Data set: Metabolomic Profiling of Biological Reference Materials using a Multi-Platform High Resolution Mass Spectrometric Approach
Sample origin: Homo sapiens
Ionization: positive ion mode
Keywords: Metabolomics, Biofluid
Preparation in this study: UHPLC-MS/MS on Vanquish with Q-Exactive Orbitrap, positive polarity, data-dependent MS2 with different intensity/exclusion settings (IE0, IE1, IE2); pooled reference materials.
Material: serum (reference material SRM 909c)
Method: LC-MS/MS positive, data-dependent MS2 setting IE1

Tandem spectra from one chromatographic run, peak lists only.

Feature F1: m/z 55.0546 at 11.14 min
HIGH (above 30% of base peak): 53.0390; 55.0546 | MID (10-30%): 53.0026

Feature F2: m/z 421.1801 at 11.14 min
HIGH (above 30% of base peak): 233.0756; 383.1633 | MID (10-30%): 401.1768 | LOW (below 10%): 134.1705; 164.2068; 173.0141; 251.0885; 253.1045; 359.1386

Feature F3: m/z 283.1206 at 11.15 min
HIGH (above 30% of base peak): 224.0472; 283.1210 | MID (10-30%): 151.9765 | LOW (below 10%): 55.9348; 59.0732; 71.9294; 72.9372; 90.9477; 91.0544; 108.9585; 129.9713; 131.9868; 133.9657; 147.9821; 155.9870; 157.0975; 185.9979; 242.0243

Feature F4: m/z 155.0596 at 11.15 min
HIGH (above 30% of base peak): 72.9372; 113.9637; 131.9743 | MID (10-30%): 90.9477 | LOW (below 10%): 55.9348; 95.0855; 108.9581; 128.9508; 146.9611

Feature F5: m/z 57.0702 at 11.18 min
HIGH (above 30% of base peak): 53.0025

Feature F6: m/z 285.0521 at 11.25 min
HIGH (above 30% of base peak): 149.0233; 226.0441 | MID (10-30%): 119.0257 | LOW (below 10%): 58.0654; 59.0730; 65.0385; 71.0485; 91.0540; 137.0356; 144.0447; 157.0966; 285.0505

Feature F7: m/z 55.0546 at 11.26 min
HIGH (above 30% of base peak): 53.0389; 55.0545 | MID (10-30%): 53.0026 | LOW (below 10%): 51.0234

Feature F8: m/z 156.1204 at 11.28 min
HIGH (above 30% of base peak): 105.0730; 133.1046 | MID (10-30%): 72.9373; 90.9475; 113.9636; 114.9661; 131.9742; 132.9773 | LOW (below 10%): 77.0417; 132.9579

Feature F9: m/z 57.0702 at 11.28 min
HIGH (above 30% of base peak): 53.0026

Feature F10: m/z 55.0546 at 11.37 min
HIGH (above 30% of base peak): 53.0389; 55.0546 | MID (10-30%): 53.0026 | LOW (below 10%): 51.0233

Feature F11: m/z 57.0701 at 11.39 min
HIGH (above 30% of base peak): 53.0025

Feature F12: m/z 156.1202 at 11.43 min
HIGH (above 30% of base peak): 105.0730; 133.1044 | MID (10-30%): 72.9372; 77.0418; 90.9476; 110.1042; 113.9637; 114.9655; 131.9740; 132.9769 | LOW (below 10%): 93.0459; 95.0858; 100.9503; 139.1113
